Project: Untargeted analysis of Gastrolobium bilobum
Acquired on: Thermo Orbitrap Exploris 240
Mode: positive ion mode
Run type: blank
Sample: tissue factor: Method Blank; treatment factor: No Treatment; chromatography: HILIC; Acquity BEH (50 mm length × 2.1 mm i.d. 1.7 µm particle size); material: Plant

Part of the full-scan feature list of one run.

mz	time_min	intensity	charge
72.081	3.03	1.1e5	-
168.919	3.03	6.5e4	-
64.016	3.04	1.2e6	-
76.076	3.04	2.4e5	-
178.123	3.04	5.3e4	-
95.060	3.04	2.3e5	-
67.042	3.04	8.8e5	-
80.037	3.04	6.3e5	-
55.042	3.04	3.9e5	-
79.029	3.04	1.1e5	-
355.876	3.04	1.1e5	-
144.982	3.04	1.7e6	-
124.087	3.04	2.7e5	-
146.980	3.05	8.8e5	-
314.269	3.05	3.8e4	-
151.096	3.05	2.1e5	-
56.049	3.05	8.2e5	-
95.060	3.05	3.0e5	-
82.053	3.05	1.8e5	-
133.079	3.05	9.5e4	-
64.016	3.06	1.2e6	-
60.044	3.06	1.3e6	-
66.034	3.06	2.2e5	-
76.076	3.06	2.3e5	1
102.128	3.07	3.9e5	-
56.049	3.07	8.6e5	-
90.091	3.07	2.2e5	-
172.170	3.07	5.6e4	-
60.044	3.07	1.3e6	-
76.076	3.07	2.3e5	-
58.065	3.07	4.1e4	-
88.076	3.07	1.4e6	-
64.016	3.07	1.4e6	-
56.049	3.08	8.8e5	-
88.112	3.08	3.5e5	-
66.034	3.08	2.6e5	-
146.980	3.08	7.3e5	-
55.042	3.08	4.6e5	-
81.046	3.08	5.3e4	-
67.042	3.09	9.7e5	-
250.178	3.09	4.2e4	-
66.034	3.09	2.4e5	-
118.123	3.09	2.2e5	-
382.837	3.09	5.5e4	-
60.064	3.10	2.4e5	-
67.042	3.10	1.1e6	-
146.980	3.10	6.8e5	-
82.053	3.10	1.9e5	-
220.934	3.10	8.6e4	-
56.049	3.10	9.7e5	-
64.016	3.11	1.3e6	-
60.044	3.11	1.3e6	-
66.034	3.11	2.5e5	-
67.042	3.12	1.2e6	-
124.087	3.12	3.2e5	-
88.112	3.12	3.9e5	-
60.064	3.12	2.8e5	-
118.123	3.12	2.2e5	-
90.091	3.12	2.1e5	1
76.076	3.12	2.0e5	-
82.052	3.12	2.1e5	1
82.048	3.12	1.5e5	-
60.044	3.13	1.4e6	-
64.016	3.13	1.4e6	-
95.060	3.13	4.4e5	-
450.824	3.14	4.3e4	-
56.049	3.14	1.1e6	-
83.060	3.15	1.1e6	-
55.042	3.15	5.3e5	-
118.123	3.15	2.0e5	-
66.034	3.15	3.1e5	-
108.068	3.16	9.9e4	-
97.040	3.16	1.3e5	-
254.107	3.16	6.8e4	-
68.049	3.16	5.5e4	-
69.045	3.17	6.7e5	-
97.040	3.17	1.4e5	-
69.045	3.17	6.3e5	-
82.052	3.17	2.9e5	-
82.048	3.17	2.1e5	-
115.123	3.17	1.1e5	-
90.977	3.17	6.0e4	-
64.016	3.18	1.4e6	-
55.042	3.18	6.2e5	-
66.034	3.18	2.9e5	-
67.029	3.18	5.1e4	-
102.128	3.18	3.5e5	-
76.076	3.18	1.6e5	-
236.907	3.18	5.9e4	-
64.016	3.19	1.4e6	-
56.049	3.19	1.2e6	-
69.045	3.19	5.9e5	-
120.102	3.19	3.1e5	-
82.048	3.19	2.0e5	-
118.123	3.19	1.6e5	-
66.034	3.19	3.0e5	-
82.052	3.19	2.9e5	-
537.394	3.19	3.8e4	-
79.029	3.19	2.0e5	-
532.439	3.20	4.3e4	1
64.016	3.20	1.4e6	-
124.087	3.20	3.7e5	-
288.922	3.21	6.6e4	-
79.029	3.21	2.1e5	-
60.044	3.21	1.3e6	-
75.100	3.21	1.7e5	-
97.076	3.21	6.6e4	-
69.045	3.21	5.5e5	-
82.052	3.21	3.3e5	-
56.049	3.22	1.2e6	-
55.042	3.22	6.6e5	-
102.128	3.22	3.6e5	-
90.977	3.22	6.6e4	-
75.100	3.22	1.6e5	-
79.029	3.23	2.4e5	-
108.068	3.23	1.5e5	-
68.045	3.23	8.7e4	-
68.049	3.23	7.7e4	-
56.049	3.24	1.3e6	-
82.053	3.24	4.1e5	-
79.029	3.24	2.7e5	-
67.042	3.24	1.6e6	-
84.081	3.24	1.0e5	-
90.977	3.24	5.9e4	-
108.068	3.25	1.6e5	-
64.016	3.25	1.2e6	-
60.044	3.25	1.2e6	-
90.977	3.25	8.8e4	-
64.016	3.26	1.5e6	-
56.049	3.26	1.4e6	-
67.042	3.26	1.7e6	-
88.076	3.26	1.0e6	-
88.112	3.27	4.5e5	-
108.068	3.27	2.0e5	-
55.037	3.27	4.6e5	1
79.029	3.27	2.6e5	1
60.044	3.27	1.2e6	-
82.052	3.27	3.8e5	-
176.139	3.28	5.7e4	-
181.033	3.28	5.2e4	-
116.143	3.28	9.5e4	-
79.029	3.28	2.8e5	-
108.068	3.28	2.1e5	-
82.048	3.28	2.6e5	-
307.188	3.29	6.1e4	-
55.042	3.29	6.0e5	-
146.980	3.29	4.1e5	-
90.977	3.29	9.6e4	-
321.884	3.29	4.6e4	-
67.042	3.30	1.8e6	-
56.049	3.30	1.5e6	-
55.042	3.30	8.1e5	-
118.086	3.30	7.8e5	-
82.052	3.30	4.3e5	-
79.029	3.30	3.1e5	-
82.048	3.30	2.9e5	-
94.052	3.30	1.6e5	-
179.035	3.30	1.1e5	-
80.037	3.30	1.1e6	-
304.894	3.30	1.8e5	1
266.181	3.30	5.8e4	-
67.042	3.31	1.9e6	-
56.049	3.31	1.5e6	-
60.044	3.31	1.3e6	-
55.042	3.31	8.4e5	-
372.881	3.31	7.3e4	-
294.865	3.31	6.4e4	-
82.052	3.31	4.5e5	-
108.068	3.31	2.2e5	-
253.109	3.31	9.8e4	-
64.016	3.31	1.4e6	-
88.076	3.31	1.0e6	-
124.087	3.32	3.8e5	-
82.052	3.32	4.5e5	1
107.967	3.32	1.2e5	-
118.123	3.32	1.1e5	-
90.977	3.33	1.1e5	-
56.049	3.34	1.4e6	-
118.086	3.34	7.1e5	-
60.056	3.34	2.0e5	-
90.977	3.34	9.4e4	-
88.076	3.34	1.0e6	-
88.112	3.34	4.1e5	-
75.100	3.34	1.3e5	-
108.068	3.34	2.4e5	-
94.052	3.34	1.5e5	-
107.967	3.34	1.5e5	-
67.042	3.35	2.0e6	-
97.040	3.35	1.9e5	-
56.049	3.35	1.5e6	-
118.086	3.35	7.3e5	-
79.029	3.35	3.4e5	-
124.087	3.35	3.9e5	-
362.853	3.35	3.8e4	-
55.042	3.36	9.0e5	-
82.052	3.36	5.5e5	-
82.048	3.36	3.1e5	-
56.049	3.36	1.6e6	-
60.056	3.36	1.8e5	-
294.939	3.36	6.6e4	-
